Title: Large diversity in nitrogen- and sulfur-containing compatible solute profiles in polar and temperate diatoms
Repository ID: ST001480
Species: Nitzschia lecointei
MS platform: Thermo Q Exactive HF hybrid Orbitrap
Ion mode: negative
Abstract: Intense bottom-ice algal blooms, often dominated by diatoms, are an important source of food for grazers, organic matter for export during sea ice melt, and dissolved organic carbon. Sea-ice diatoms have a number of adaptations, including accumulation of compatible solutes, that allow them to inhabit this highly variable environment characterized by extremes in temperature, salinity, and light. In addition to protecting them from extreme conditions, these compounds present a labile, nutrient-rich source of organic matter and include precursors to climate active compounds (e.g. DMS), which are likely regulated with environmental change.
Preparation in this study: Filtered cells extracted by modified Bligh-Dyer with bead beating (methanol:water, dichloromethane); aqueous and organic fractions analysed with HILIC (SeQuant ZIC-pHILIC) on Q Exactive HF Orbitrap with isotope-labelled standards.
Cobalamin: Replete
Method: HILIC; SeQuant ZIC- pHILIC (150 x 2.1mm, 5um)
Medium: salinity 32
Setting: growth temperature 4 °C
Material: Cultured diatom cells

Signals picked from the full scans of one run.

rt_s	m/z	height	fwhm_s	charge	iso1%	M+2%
452	107.035	4.5e6	3	-	-	-
452	78.918	4.4e6	16	-	-	-
452	134.894	3.7e6	57	-	-	-
452	61.987	3.3e6	21	-	-	-
452	132.056	2.8e6	3	-	-	-
452	121.051	1.4e6	5	-	-	-
452	133.051	1.3e6	4	-	-	-
452	136.891	1.2e6	56	-	-	-
452	145.051	1.1e6	5	-	-	-
452	171.067	1.0e6	6	-	-	-
452	118.040	9.3e5	5	-	-	-
452	134.035	8.7e5	5	-	-	-
452	148.051	8.4e5	4	-	-	-
452	157.051	8.3e5	5	-	-	-
453	60.983	9.7e5	9	-	-	-
454	332.994	8.0e5	49	-	-	-
455	96.969	1.5e6	5	-	-	-
455	60.967	8.4e5	12	-	-	-
459	107.035	8.5e5	4	-	-	-
459	61.017	7.5e5	5	-	-	-
464	60.983	8.3e5	10	-	-	-
467	61.987	2.9e6	5	-	-	-
467	132.056	7.8e5	4	-	-	-
472	61.987	2.9e6	10	-	-	-
473	178.072	1.7e6	16	-	-	-
473	116.071	1.7e6	16	1	8	-
475	152.048	2.7e6	16	-	-	-
475	98.966	1.2e6	29	-	-	-
475	154.045	9.0e5	16	-	-	-
479	106.040	6.0e6	12	1	5	-
479	107.035	1.2e6	12	-	-	-
479	132.056	9.3e5	4	-	-	-
484	428.091	4.3e6	12	1	12	7
486	79.956	1.6e6	34	-	-	-
488	136.990	1.2e6	49	-	-	-
489	155.001	2.0e8	82	1	3	4
489	311.012	1.3e6	20	1	8	-
490	98.966	1.4e6	11	-	-	-
491	79.956	1.5e6	31	-	-	-
492	156.001	1.5e6	73	-	-	-
503	61.987	2.0e6	9	-	-	-
512	61.987	1.9e6	5	-	-	-
520	61.987	2.0e6	8	-	-	-
523	61.987	1.9e6	19	-	-	-
526	92.927	9.0e5	56	-	-	-
530	92.927	9.8e5	5	-	-	-
536	92.927	1.1e6	26	-	-	-
542	94.924	7.6e5	65	-	-	-
544	72.942	1.1e6	28	-	-	-
547	70.945	1.2e6	34	-	-	-
555	96.969	5.0e6	93	-	-	-
555	98.966	2.1e6	69	-	-	-
556	167.012	5.6e7	20	1	3	4
556	130.888	1.2e6	28	-	-	-
556	128.891	1.1e6	28	-	-	-
556	79.956	8.9e5	16	-	-	-
557	154.017	9.8e7	15	1	3	1
558	208.934	7.8e5	7	-	-	-
560	322.039	3.5e6	10	1	7	8
560	309.044	2.2e6	10	1	9	9
560	107.035	1.3e6	8	-	-	-
560	80.964	8.8e5	82	-	-	-
561	129.018	5.3e6	10	1	5	-
561	83.024	1.5e6	11	-	-	-
561	155.001	1.5e6	8	-	-	-
562	135.029	4.1e7	16	1	4	1
562	191.019	2.8e6	10	1	7	-
562	165.040	1.1e6	12	1	8	-
562	75.008	8.4e5	15	-	-	-
565	180.066	1.3e6	17	-	-	-
566	60.983	1.1e6	11	-	-	-
568	114.055	7.6e6	12	1	5	-
570	61.000	1.1e6	12	-	-	-
572	155.001	1.8e6	4	-	-	-
572	166.054	8.7e5	46	1	10	-
573	61.987	3.1e6	38	-	-	-
577	106.040	6.5e6	10	1	6	-
577	109.040	1.5e6	16	-	-	-
577	65.013	8.8e5	4	-	-	-
577	91.029	8.5e5	29	-	-	-
577	145.051	8.0e5	6	-	-	-
579	60.967	9.1e5	6	-	-	-
582	61.987	3.1e6	5	-	-	-
583	132.056	1.1e6	20	-	-	-
584	60.983	1.2e6	9	-	-	-
587	61.001	9.9e5	5	-	-	-
587	115.003	1.4e6	18	-	-	-
588	155.001	7.9e6	4	-	-	-
590	245.043	3.9e7	13	1	7	2
590	491.094	2.8e6	7	1	15	5
592	61.987	3.1e6	5	-	-	-
592	60.983	1.1e6	6	-	-	-
598	124.006	1.3e6	20	-	-	-
598	128.032	1.2e6	17	-	-	-
599	61.987	3.2e6	18	-	-	-
599	106.040	6.4e6	6	1	4	-
599	107.035	2.1e6	4	-	-	-
599	132.056	1.2e6	7	-	-	-
599	109.040	1.2e6	7	-	-	-
599	145.051	7.9e5	5	-	-	-
599	91.029	7.6e5	7	-	-	-
604	60.967	1.1e6	5	-	-	-
604	61.017	7.4e5	10	-	-	-
605	195.051	8.2e6	14	1	8	2
607	60.983	1.0e6	12	-	-	-
610	165.040	2.5e6	15	-	-	-
610	61.000	1.1e6	26	-	-	-
610	321.177	8.8e5	16	1	10	-
613	320.173	6.0e6	17	-	-	-
615	118.050	4.0e6	11	-	-	-
615	71.013	2.7e6	13	-	-	-
615	287.193	1.4e6	18	-	-	-
618	286.189	1.1e7	18	-	-	-
619	60.967	9.8e5	4	-	-	-
621	61.000	1.1e6	12	-	-	-
623	60.983	1.1e6	15	-	-	-
624	325.114	8.6e5	9	1	18	-
626	83.024	1.7e6	4	-	-	-
626	109.040	1.3e6	5	-	-	-
626	91.029	9.5e5	5	-	-	-
628	253.093	1.5e7	12	1	11	2
628	121.028	1.9e6	13	1	10	-
629	165.019	5.4e6	14	1	9	-
629	241.012	1.8e6	11	1	8	-
632	60.983	1.1e6	14	-	-	-
634	207.051	7.7e5	14	-	-	-
635	61.000	1.1e6	25	-	-	-
636	175.061	5.6e6	12	1	9	-
636	234.135	4.2e6	12	-	-	-
636	83.024	1.9e6	4	-	-	-
636	107.035	1.9e6	4	-	-	-
636	65.013	1.1e6	4	-	-	-
636	91.029	1.0e6	4	-	-	-
636	145.051	8.0e5	4	-	-	-
638	155.058	4.9e6	11	1	6	-
638	154.061	3.2e6	11	1	6	9
638	76.969	2.5e6	34	-	-	-
638	267.072	1.0e6	9	-	-	-
643	94.979	1.5e7	43	-	-	-
643	172.957	2.6e6	15	-	-	-
643	154.947	1.4e6	16	-	-	-
643	95.979	8.1e5	30	-	-	-
644	60.983	1.2e6	10	-	-	-
645	145.051	7.8e5	10	-	-	-
647	61.987	3.8e6	21	-	-	-
647	61.001	1.2e6	23	-	-	-
650	131.045	4.3e6	16	1	5	-
650	60.983	1.0e6	14	-	-	-
651	60.967	1.1e6	5	-	-	-
651	65.013	9.6e5	6	-	-	-
651	61.017	8.8e5	5	-	-	-
651	113.035	7.6e5	12	-	-	-
655	88.039	9.1e5	13	-	-	-
659	241.012	1.8e6	11	1	8	-
659	313.113	8.3e5	14	-	-	-
660	145.061	2.4e7	14	1	6	-
660	188.056	6.1e6	11	1	7	-
660	127.050	2.2e6	13	1	7	-
660	128.034	1.8e6	13	1	6	-
660	319.027	7.7e5	20	1	13	-
662	155.001	1.2e6	4	-	-	-
663	272.173	2.0e6	15	-	-	-
665	60.983	1.2e6	8	-	-	-
666	106.040	1.0e7	4	1	6	-
666	83.024	2.6e6	4	-	-	-
666	107.035	2.5e6	6	-	-	-
666	109.040	2.2e6	4	-	-	-
666	65.013	1.4e6	5	-	-	-
666	91.029	1.4e6	4	-	-	-
666	68.013	1.0e6	4	-	-	-
666	92.024	7.9e5	4	-	-	-
666	82.040	7.7e5	4	-	-	-
666	148.051	7.6e5	4	-	-	-
667	132.056	1.2e6	6	-	-	-
670	61.000	1.1e6	30	-	-	-
677	155.001	9.3e5	4	-	-	-
679	351.041	1.3e6	15	1	11	-
679	346.056	1.0e6	18	1	14	-
681	106.040	6.6e6	4	1	6	-
681	107.035	2.2e6	4	-	-	-
681	65.013	1.3e6	4	-	-	-
681	91.029	1.1e6	5	-	-	-
681	145.051	9.5e5	4	-	-	-
681	92.024	7.7e5	5	-	-	-
681	319.051	1.2e6	12	-	-	-
682	155.001	7.7e6	5	-	-	-
682	61.987	3.3e6	9	-	-	-
683	60.983	1.1e6	23	-	-	-
684	317.055	2.7e7	10	1	10	2
684	174.040	1.1e6	10	-	-	-
687	146.045	4.7e7	15	1	6	-
687	60.967	9.0e5	5	-	-	-
688	128.034	7.0e6	15	-	-	-
688	102.055	6.9e6	14	1	4	-
690	403.149	1.3e6	11	1	18	-
691	164.011	8.1e5	12	-	-	-
691	61.001	7.8e5	5	-	-	-
692	78.958	1.4e6	12	-	-	-
692	60.984	1.1e6	30	-	-	-
693	171.006	1.5e7	12	1	4	1
693	256.096	4.0e6	13	1	9	-
694	318.096	1.1e7	12	1	10	2
694	197.022	3.9e6	13	1	5	-
694	329.031	1.0e6	14	-	-	-
694	60.967	9.9e5	4	-	-	-
697	60.984	1.1e6	12	-	-	-
698	214.048	3.6e6	12	1	5	-
701	106.040	6.6e6	4	-	-	-
701	107.035	2.1e6	4	-	-	-
701	145.051	8.8e5	4	-	-	-
702	132.029	1.6e7	14	1	4	-
702	88.039	1.8e6	10	-	-	-
705	107.035	2.1e6	6	-	-	-
705	91.029	1.1e6	6	-	-	-
705	145.051	9.7e5	6	-	-	-
706	101.023	3.5e6	12	-	-	-
706	172.957	8.5e5	5	-	-	-
707	147.029	1.4e6	16	-	-	-
708	106.040	7.0e6	11	1	6	-
708	109.040	1.6e6	7	-	-	-
708	171.015	1.4e6	12	-	-	-
708	132.056	1.3e6	11	-	-	-
709	121.043	7.1e6	11	1	5	-
709	167.997	2.5e6	12	-	-	-
710	145.013	9.7e6	12	-	-	-
710	117.018	3.2e6	11	1	5	-
710	60.983	1.1e6	6	-	-	-
714	61.987	2.9e6	30	-	-	-
714	61.000	1.3e6	43	-	-	-
715	242.080	8.6e5	10	-	-	-
717	60.983	1.2e6	12	-	-	-
722	61.987	3.3e6	9	-	-	-
722	61.000	1.1e6	14	-	-	-
727	61.987	3.2e6	8	-	-	-
727	60.983	1.1e6	9	-	-	-
729	145.051	7.6e5	10	-	-	-
730	165.019	2.2e6	14	1	14	-
732	193.071	7.8e6	14	1	7	-
732	175.061	8.9e5	14	-	-	-
737	109.040	1.5e6	5	-	-	-
737	83.024	1.2e6	4	-	-	-
742	60.983	1.2e6	23	-	-	-
744	212.075	4.6e7	731	-	-	-
745	60.983	7.7e5	6	-	-	-
746	61.000	1.1e6	21	-	-	-
747	133.013	3.6e6	13	1	7	-
747	60.967	9.1e5	11	-	-	-
758	333.060	7.9e5	11	-	-	-
759	116.927	8.3e5	60	-	-	-
761	109.040	1.2e6	11	-	-	-
762	60.983	1.0e6	18	-	-	-
767	61.987	2.8e6	5	-	-	-
767	61.000	1.3e6	35	-	-	-
773	478.142	1.4e6	13	1	18	-
773	171.991	1.3e6	13	-	-	-
774	60.967	8.6e5	16	-	-	-
776	61.987	2.2e6	33	-	-	-
777	415.146	1.1e7	12	1	18	4
780	107.035	1.6e6	5	-	-	-
781	302.147	9.5e6	13	1	13	-
782	60.983	1.2e6	19	-	-	-
783	513.114	8.8e5	9	1	19	-
785	120.056	7.9e5	4	-	-	-
785	60.967	7.5e5	15	-	-	-
786	60.983	1.1e6	5	-	-	-
787	273.157	1.3e6	14	1	13	-
791	60.983	1.1e6	16	-	-	-
792	106.040	6.1e6	12	-	-	-
792	107.035	2.1e6	4	-	-	-
792	132.056	1.1e6	12	-	-	-
792	145.051	9.6e5	6	-	-	-
792	131.035	8.1e5	4	-	-	-
793	301.163	6.9e7	14	1	11	1
794	603.334	2.0e6	10	1	28	-
798	140.976	9.8e6	10	-	-	-
799	95.983	5.4e6	11	-	-	-
802	275.089	2.6e6	10	1	9	-
804	399.131	3.0e6	20	1	14	-
804	61.001	1.3e6	15	-	-	-
806	497.098	2.1e6	8	1	13	-
807	595.066	1.4e6	7	-	-	-
808	60.967	1.6e6	5	-	-	-
808	97.206	1.2e6	15	-	-	-
808	96.713	1.2e6	17	-	-	-
808	174.937	8.6e5	31	-	-	-
809	96.909	2.7e6	5	-	-	-
809	97.010	1.4e6	7	-	-	-
809	97.009	1.2e6	5	-	-	-
809	61.017	7.5e5	6	-	-	-
810	216.909	3.8e6	18	-	-	-
810	195.927	3.7e6	14	-	-	-
810	176.997	9.9e5	8	-	-	-
811	96.959	1.5e9	15	1	0	4
811	194.927	2.2e8	14	1	0	9
811	97.958	1.1e7	15	-	-	-
811	79.956	7.4e6	13	-	-	-
811	314.865	3.3e6	12	1	16	25
811	61.996	1.1e6	728	-	-	-
811	292.895	1.0e6	9	-	-	-
812	97.963	2.4e6	15	-	-	-
812	330.842	1.2e6	12	-	-	-
814	176.916	2.6e6	13	-	-	-
814	107.035	2.3e6	7	-	-	-
814	132.056	1.4e6	7	-	-	-
814	145.051	1.2e6	5	-	-	-
816	216.897	8.8e5	20	-	-	-
817	96.977	1.5e6	10	-	-	-
817	128.034	7.8e5	22	-	-	-
818	60.992	7.1e8	733	1	1	-
819	107.035	2.3e6	8	-	-	-
820	106.040	6.1e6	8	-	-	-
820	91.029	1.3e6	7	-	-	-
820	118.941	1.2e6	29	-	-	-
820	136.939	9.1e5	25	-	-	-
823	83.024	1.3e6	8	-	-	-
823	61.002	1.0e6	4	-	-	-
824	60.967	1.2e6	13	-	-	-
825	60.980	9.2e5	5	-	-	-
825	61.017	8.4e5	8	-	-	-
826	287.148	2.0e6	14	1	10	-
828	62.996	7.8e6	733	-	-	-
828	61.000	1.2e6	17	-	-	-
829	88.987	4.2e6	23	-	-	-
833	165.040	9.9e5	25	-	-	-
833	209.030	8.1e5	23	-	-	-
836	194.927	2.6e7	4	-	-	-
836	196.923	2.5e6	4	-	-	-
837	191.019	1.3e7	17	1	8	-
837	111.008	1.3e6	17	-	-	-
837	60.983	1.2e6	13	-	-	-
841	60.983	1.3e6	6	-	-	-
845	173.009	1.0e6	15	-	-	-
845	61.017	7.4e5	11	-	-	-
846	107.035	1.9e6	12	-	-	-
847	61.000	1.1e6	35	-	-	-
856	94.979	2.7e6	78	-	-	-
856	109.040	2.5e6	11	-	-	-
856	83.024	2.0e6	9	-	-	-
856	92.024	1.0e6	9	-	-	-
856	68.013	8.6e5	9	-	-	-
857	60.983	8.6e5	10	-	-	-
859	106.040	1.1e7	9	1	6	-
859	107.035	2.9e6	9	-	-	-
859	132.056	1.8e6	16	-	-	-
859	91.029	1.8e6	9	-	-	-
859	145.051	1.2e6	9	-	-	-
859	65.013	1.0e6	9	-	-	-
859	136.051	9.6e5	8	-	-	-
859	148.051	9.5e5	9	-	-	-
859	120.056	8.8e5	8	-	-	-
859	105.045	8.1e5	9	-	-	-
859	121.051	8.1e5	15	-	-	-
859	131.035	7.8e5	9	-	-	-
859	171.067	7.6e5	9	-	-	-
860	194.927	1.6e6	4	-	-	-
878	60.983	1.2e6	12	-	-	-
884	116.927	1.1e6	82	-	-	-
887	106.040	8.0e6	10	1	5	-
887	107.035	3.0e6	6	-	-	-
887	61.000	1.2e6	25	-	-	-
887	120.056	8.7e5	6	-	-	-
887	118.040	7.8e5	6	-	-	-
887	130.040	7.6e5	6	-	-	-
887	131.035	7.6e5	6	-	-	-
887	105.045	7.4e5	10	-	-	-
888	109.040	1.6e6	7	-	-	-
888	91.029	1.2e6	8	-	-	-
888	145.051	1.1e6	6	-	-	-
889	60.983	1.1e6	13	-	-	-
890	60.982	1.2e6	5	-	-	-
891	61.017	7.4e5	14	-	-	-
892	60.967	9.5e5	4	-	-	-
907	60.967	1.1e6	5	-	-	-
912	61.001	1.0e6	6	-	-	-
914	60.983	1.4e6	32	-	-	-
920	586.307	1.8e6	27	1	27	-
921	94.979	2.0e6	8	-	-	-
927	209.009	1.4e6	12	1	13	-
931	61.000	1.3e6	38	-	-	-
931	165.019	7.7e5	13	-	-	-
935	61.001	1.0e6	7	-	-	-
936	94.979	1.9e6	19	-	-	-
938	145.051	1.0e6	9	-	-	-
940	60.983	1.1e6	11	-	-	-
942	83.024	2.2e6	23	-	-	-
942	60.982	1.1e6	7	-	-	-
942	136.051	7.5e5	9	-	-	-
946	94.979	1.9e6	6	-	-	-
947	120.056	7.5e5	15	-	-	-
948	80.964	7.9e5	65	-	-	-
949	213.078	4.8e6	732	1	4	-
949	214.071	2.2e6	731	-	-	-
955	94.979	1.8e6	9	-	-	-
955	60.983	1.1e6	18	-	-	-
956	132.056	1.4e6	17	-	-	-
957	106.040	9.0e6	16	1	7	-
957	107.035	3.2e6	7	-	-	-
957	83.024	3.1e6	4	-	-	-
957	109.040	2.9e6	9	1	4	-
957	65.013	1.7e6	4	-	-	-
